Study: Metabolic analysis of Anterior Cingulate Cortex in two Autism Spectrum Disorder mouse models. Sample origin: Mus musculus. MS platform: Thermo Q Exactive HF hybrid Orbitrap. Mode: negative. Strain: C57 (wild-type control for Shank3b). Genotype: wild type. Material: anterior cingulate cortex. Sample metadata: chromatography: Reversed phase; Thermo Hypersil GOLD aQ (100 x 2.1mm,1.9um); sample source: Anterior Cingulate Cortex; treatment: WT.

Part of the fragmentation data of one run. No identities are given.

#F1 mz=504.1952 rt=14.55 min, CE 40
|Ion m/z|Intensity|
|-----|-----|
|59.0141|76|
|78.0613|8|
|78.9596|9|
|176.0204|18|
|178.8878|7|
|279.2341|55|
|283.2427|18|
|327.2330|31|
|328.2368|15|
|504.1956|100|

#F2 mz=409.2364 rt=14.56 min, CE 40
|Ion m/z|Intensity|
|-----|-----|
|59.0141|75|
|78.9594|16|
|105.0177|26|
|152.9961|30|
|229.1957|8|
|283.2442|46|
|302.2821|9|
|303.2336|48|
|327.2334|100|
|409.2355|41|

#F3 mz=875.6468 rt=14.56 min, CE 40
|Ion m/z|Intensity|
|-----|-----|
|69.9273|10|
|154.1564|11|
|209.0303|10|
|283.2433|36|
|302.2758|31|
|327.2343|100|
|406.1104|11|
|594.0183|12|

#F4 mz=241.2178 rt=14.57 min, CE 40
|Ion m/z|Intensity|
|-----|-----|
|241.1591|1|
|241.2178|100|
|241.2923|1|

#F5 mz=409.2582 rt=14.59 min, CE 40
|Ion m/z|Intensity|
|-----|-----|
|59.0140|28|
|78.9594|14|
|105.0176|38|
|152.9965|26|
|259.2437|6|
|283.2448|4|
|302.2851|5|
|303.2334|100|
|304.2372|11|
|327.2336|10|

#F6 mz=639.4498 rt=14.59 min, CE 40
|Ion m/z|Intensity|
|-----|-----|
|59.0139|5|
|303.2333|100|
|303.2728|4|
|363.1489|11|
|395.1757|32|

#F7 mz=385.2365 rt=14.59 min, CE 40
|Ion m/z|Intensity|
|-----|-----|
|59.0141|28|
|259.2435|6|
|303.2335|100|
|385.2374|22|

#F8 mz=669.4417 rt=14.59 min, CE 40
|Ion m/z|Intensity|
|-----|-----|
|120.9775|41|
|138.9880|9|
|303.2336|43|
|364.2061|5|
|365.2003|100|

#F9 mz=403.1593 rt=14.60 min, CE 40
|Ion m/z|Intensity|
|-----|-----|
|99.9262|100|
|115.9211|47|
|116.9289|61|
|253.0180|5|
|385.1515|5|
|403.1589|39|

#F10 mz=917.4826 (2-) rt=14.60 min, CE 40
|Ion m/z|Intensity|
|-----|-----|
|126.0564|5|
|138.0563|3|
|142.0512|5|
|154.0514|5|
|290.0885|27|
|291.0928|3|
|917.4813|100|
|1544.8639|16|
|1545.8677|10|
|1546.8792|4|

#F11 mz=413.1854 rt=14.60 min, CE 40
|Ion m/z|Intensity|
|-----|-----|
|154.9478|23|
|168.9635|100|
|186.9735|6|
|381.1601|4|
|413.1859|13|

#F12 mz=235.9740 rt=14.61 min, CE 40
|Ion m/z|Intensity|
|-----|-----|
|59.0140|100|
|191.9847|7|
|235.9741|5|

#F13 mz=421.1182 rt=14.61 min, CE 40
|Ion m/z|Intensity|
|-----|-----|
|99.9259|10|
|177.9035|8|
|233.9115|21|
|234.9186|15|
|236.8626|14|
|237.8711|20|
|251.9226|29|
|261.9445|12|
|406.0975|6|
|421.1185|100|

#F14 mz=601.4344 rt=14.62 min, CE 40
|Ion m/z|Intensity|
|-----|-----|
|279.2338|100|

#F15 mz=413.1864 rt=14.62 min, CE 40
|Ion m/z|Intensity|
|-----|-----|
|154.9480|23|
|168.9635|100|
|186.9736|7|
|381.1603|4|
|413.1866|12|

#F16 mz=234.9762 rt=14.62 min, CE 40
|Ion m/z|Intensity|
|-----|-----|
|59.0140|100|
|148.9397|5|
|207.9532|4|

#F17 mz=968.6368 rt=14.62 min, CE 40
|Ion m/z|Intensity|
|-----|-----|
|131.9537|4|
|216.9758|4|
|275.8811|5|
|302.2998|19|
|303.2336|18|
|392.2397|5|
|569.6987|4|
|721.7393|4|
|869.6994|4|
|968.6322|100|

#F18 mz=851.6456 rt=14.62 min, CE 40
|Ion m/z|Intensity|
|-----|-----|
|302.3007|6|
|303.2335|100|

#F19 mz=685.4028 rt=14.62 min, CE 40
|Ion m/z|Intensity|
|-----|-----|
|78.9595|8|
|210.9559|11|
|303.2341|11|
|363.1495|32|
|381.1606|100|
|381.2115|13|
|423.1174|9|
|460.1407|7|
|561.2345|7|
|625.3847|46|

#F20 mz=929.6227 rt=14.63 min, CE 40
|Ion m/z|Intensity|
|-----|-----|
|210.9569|7|
|294.3640|6|
|302.2887|11|
|303.2328|13|
|363.1485|45|
|365.1276|11|
|381.1600|100|
|406.8853|6|
|625.3826|75|

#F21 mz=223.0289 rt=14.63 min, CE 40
|Ion m/z|Intensity|
|-----|-----|
|74.9910|12|
|86.0484|1|
|93.0015|5|
|102.1272|1|
|149.0102|12|
|149.1268|1|
|206.9979|5|
|223.0289|100|

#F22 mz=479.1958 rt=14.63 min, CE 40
|Ion m/z|Intensity|
|-----|-----|
|59.0140|64|
|78.9592|8|
|115.9215|10|
|116.9288|23|
|234.9894|14|
|259.2448|8|
|302.2982|12|
|303.2337|100|
|421.1156|20|
|435.1315|7|

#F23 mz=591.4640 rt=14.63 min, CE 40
|Ion m/z|Intensity|
|-----|-----|
|74.9496|36|
|78.9590|48|
|302.2760|100|
|591.4688|41|

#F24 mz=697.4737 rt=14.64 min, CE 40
|Ion m/z|Intensity|
|-----|-----|
|78.9592|19|
|160.9865|14|
|302.2799|59|
|303.2347|100|
|396.2885|20|
|411.2045|28|
|517.9910|17|

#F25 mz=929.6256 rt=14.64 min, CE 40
|Ion m/z|Intensity|
|-----|-----|
|78.9596|16|
|184.8050|8|
|255.2336|8|
|302.2919|37|
|303.2321|17|
|363.1505|27|
|381.1597|100|
|558.6506|8|
|604.7437|9|
|625.3822|86|

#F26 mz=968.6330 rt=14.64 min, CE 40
|Ion m/z|Intensity|
|-----|-----|
|67.9366|19|
|78.9593|33|
|113.0054|19|
|303.2338|25|
|311.0540|21|
|313.8378|23|
|574.7203|25|
|602.4329|23|
|617.9186|23|
|968.6308|100|

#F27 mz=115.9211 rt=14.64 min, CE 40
|Ion m/z|Intensity|
|-----|-----|
|99.9261|39|
|115.9210|100|

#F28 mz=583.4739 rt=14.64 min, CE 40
|Ion m/z|Intensity|
|-----|-----|
|235.0609|57|
|280.2375|50|
|302.2765|100|
|302.3081|69|

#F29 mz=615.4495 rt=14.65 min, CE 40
|Ion m/z|Intensity|
|-----|-----|
|279.2337|100|
|302.2867|7|

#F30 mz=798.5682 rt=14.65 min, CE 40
|Ion m/z|Intensity|
|-----|-----|
|78.9592|13|
|152.9965|6|
|209.0976|5|
|255.2338|100|
|259.2445|4|
|279.2333|9|
|302.2937|9|
|303.2337|77|
|480.3115|55|
|504.3061|5|

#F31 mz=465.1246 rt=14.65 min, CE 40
|Ion m/z|Intensity|
|-----|-----|
|59.0141|13|
|116.9291|91|
|142.9248|13|
|233.9123|18|
|237.8708|13|
|251.9235|23|
|302.2777|10|
|406.0945|12|
|421.1196|58|
|465.1259|100|

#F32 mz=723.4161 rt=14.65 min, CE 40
|Ion m/z|Intensity|
|-----|-----|
|78.9593|30|
|139.9359|9|
|170.0003|9|
|225.7848|10|
|255.2362|10|
|302.2945|38|
|303.2327|56|
|304.2361|27|
|479.1949|100|
|667.5217|10|

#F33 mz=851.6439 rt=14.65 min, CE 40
|Ion m/z|Intensity|
|-----|-----|
|78.9595|23|
|146.9418|13|
|183.0142|15|
|303.2338|100|
|310.9776|15|
|404.2504|18|
|419.6584|15|
|490.8510|14|
|511.1196|14|
|607.3708|44|

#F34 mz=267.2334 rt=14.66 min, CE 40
|Ion m/z|Intensity|
|-----|-----|
|267.1467|1|
|267.2337|100|
|267.3024|1|

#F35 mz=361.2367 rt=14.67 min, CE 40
|Ion m/z|Intensity|
|-----|-----|
|59.0140|16|
|279.2337|100|
|361.2381|22|

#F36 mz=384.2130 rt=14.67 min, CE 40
|Ion m/z|Intensity|
|-----|-----|
|59.0140|100|
|60.0173|16|
|61.0182|7|
|279.2327|4|
|324.1931|13|

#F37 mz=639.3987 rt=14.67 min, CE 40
|Ion m/z|Intensity|
|-----|-----|
|78.9593|13|
|363.1497|34|
|395.1756|100|
|395.2337|5|
|579.1999|10|
|639.3980|31|

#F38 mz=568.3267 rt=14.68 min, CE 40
|Ion m/z|Intensity|
|-----|-----|
|57.0347|5|
|78.9593|26|
|101.0247|100|
|152.9962|24|
|196.0377|5|
|255.2337|34|
|452.2784|15|
|481.2373|7|
|536.2997|6|
|568.3264|9|

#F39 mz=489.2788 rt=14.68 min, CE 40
|Ion m/z|Intensity|
|-----|-----|
|267.0801|7|
|283.1113|100|

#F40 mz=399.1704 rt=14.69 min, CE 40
|Ion m/z|Intensity|
|-----|-----|
|154.9479|100|
|172.9577|8|
|399.1704|12|

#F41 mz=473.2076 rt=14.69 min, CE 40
|Ion m/z|Intensity|
|-----|-----|
|168.9637|22|
|205.1606|100|
|228.9310|30|
|228.9840|29|
|302.2893|21|
|383.1584|20|
|423.1177|22|
|441.1247|19|
|455.1393|20|
|457.2516|58|

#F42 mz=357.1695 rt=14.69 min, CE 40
|Ion m/z|Intensity|
|-----|-----|
|74.1888|85|
|119.4165|87|
|155.4696|85|
|202.4856|90|
|209.8769|85|
|217.4775|72|
|302.2964|93|
|304.9111|100|

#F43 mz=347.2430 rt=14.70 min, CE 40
|Ion m/z|Intensity|
|-----|-----|
|59.0140|100|
|103.1370|48|
|283.0141|45|
|296.7413|46|

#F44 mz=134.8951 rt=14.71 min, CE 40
|Ion m/z|Intensity|
|-----|-----|
|93.0346|1|
|99.9263|6|
|117.9197|1|
|120.9772|2|
|134.8950|100|

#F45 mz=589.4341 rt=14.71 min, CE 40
|Ion m/z|Intensity|
|-----|-----|
|101.1361|4|
|267.2335|100|
|276.8213|4|
|302.2859|7|

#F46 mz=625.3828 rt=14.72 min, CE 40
|Ion m/z|Intensity|
|-----|-----|
|210.9567|6|
|303.2330|4|
|363.1497|33|
|365.1286|6|
|381.1601|100|
|625.3824|22|

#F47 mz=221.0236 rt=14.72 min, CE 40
|Ion m/z|Intensity|
|-----|-----|
|57.9996|3|
|89.0024|12|
|133.1302|3|
|146.1832|3|
|183.7878|3|
|186.2077|3|
|209.1525|3|
|221.0240|100|

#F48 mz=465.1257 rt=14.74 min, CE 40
|Ion m/z|Intensity|
|-----|-----|
|59.0139|17|
|99.9263|12|
|116.9289|95|
|142.9252|12|
|233.9120|15|
|237.8697|13|
|251.9226|21|
|421.1183|78|
|422.1190|13|
|465.1258|100|

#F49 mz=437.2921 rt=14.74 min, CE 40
|Ion m/z|Intensity|
|-----|-----|
|51.9444|23|
|59.0140|100|
|78.9592|75|
|115.9417|26|
|152.9961|75|
|198.0436|29|
|240.8187|31|
|302.3007|78|
|377.9868|29|

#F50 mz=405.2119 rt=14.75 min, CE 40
|Ion m/z|Intensity|
|-----|-----|
|97.1004|36|
|149.1295|41|
|335.8907|42|
|389.3405|45|
|391.1956|60|
|405.2122|100|

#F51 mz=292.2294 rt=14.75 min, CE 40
|Ion m/z|Intensity|
|-----|-----|
|69.9231|13|
|113.0978|13|
|139.1131|26|
|142.9263|12|
|151.1139|14|
|292.2290|100|

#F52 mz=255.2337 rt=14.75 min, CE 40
|Ion m/z|Intensity|
|-----|-----|
|63.8076|1|
|255.2336|100|

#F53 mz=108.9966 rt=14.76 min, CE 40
|Ion m/z|Intensity|
|-----|-----|
|60.9755|8|
|76.9703|100|
|77.9700|5|
|90.9859|5|
|94.9809|26|
|108.9966|30|

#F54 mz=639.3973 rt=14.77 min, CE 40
|Ion m/z|Intensity|
|-----|-----|
|101.0246|8|
|224.9715|6|
|302.2761|4|
|302.3095|5|
|363.1503|26|
|389.7105|4|
|395.1754|100|
|639.3984|27|

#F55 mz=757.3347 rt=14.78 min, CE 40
|Ion m/z|Intensity|
|-----|-----|
|88.0155|15|
|115.9211|100|
|130.9447|41|
|208.8445|21|
|255.2339|22|
|292.2841|17|
|302.2855|36|
|444.4221|17|
|711.9692|17|
|754.9647|17|

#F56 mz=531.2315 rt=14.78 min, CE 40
|Ion m/z|Intensity|
|-----|-----|
|57.0549|45|
|80.9511|45|
|92.9926|55|
|224.0692|43|
|256.2378|100|
|481.3120|88|
|516.3983|51|

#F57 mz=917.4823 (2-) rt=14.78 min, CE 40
|Ion m/z|Intensity|
|-----|-----|
|126.0566|7|
|142.0513|6|
|154.0514|6|
|255.2336|6|
|283.2661|5|
|290.0889|35|
|917.4818|100|
|1544.8715|17|
|1545.8793|14|
|1546.8757|7|

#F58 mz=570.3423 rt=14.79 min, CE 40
|Ion m/z|Intensity|
|-----|-----|
|78.9594|65|
|144.9314|20|
|146.1291|20|
|152.9963|100|
|255.2347|79|
|302.2889|61|
|318.7516|24|
|409.2372|94|
|555.7634|24|

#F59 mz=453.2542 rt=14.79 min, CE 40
|Ion m/z|Intensity|
|-----|-----|
|59.0140|100|
|78.9591|7|
|149.0096|5|
|164.9643|6|
|218.1443|4|
|255.2341|11|
|256.2375|23|
|302.2938|14|
|303.1816|9|
|393.2315|17|

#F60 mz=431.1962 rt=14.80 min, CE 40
|Ion m/z|Intensity|
|-----|-----|
|59.0141|59|
|78.9593|6|
|89.9258|6|
|116.9289|10|
|142.9251|7|
|152.9960|7|
|160.9362|10|
|255.2336|100|
|404.1734|10|
|431.1968|70|
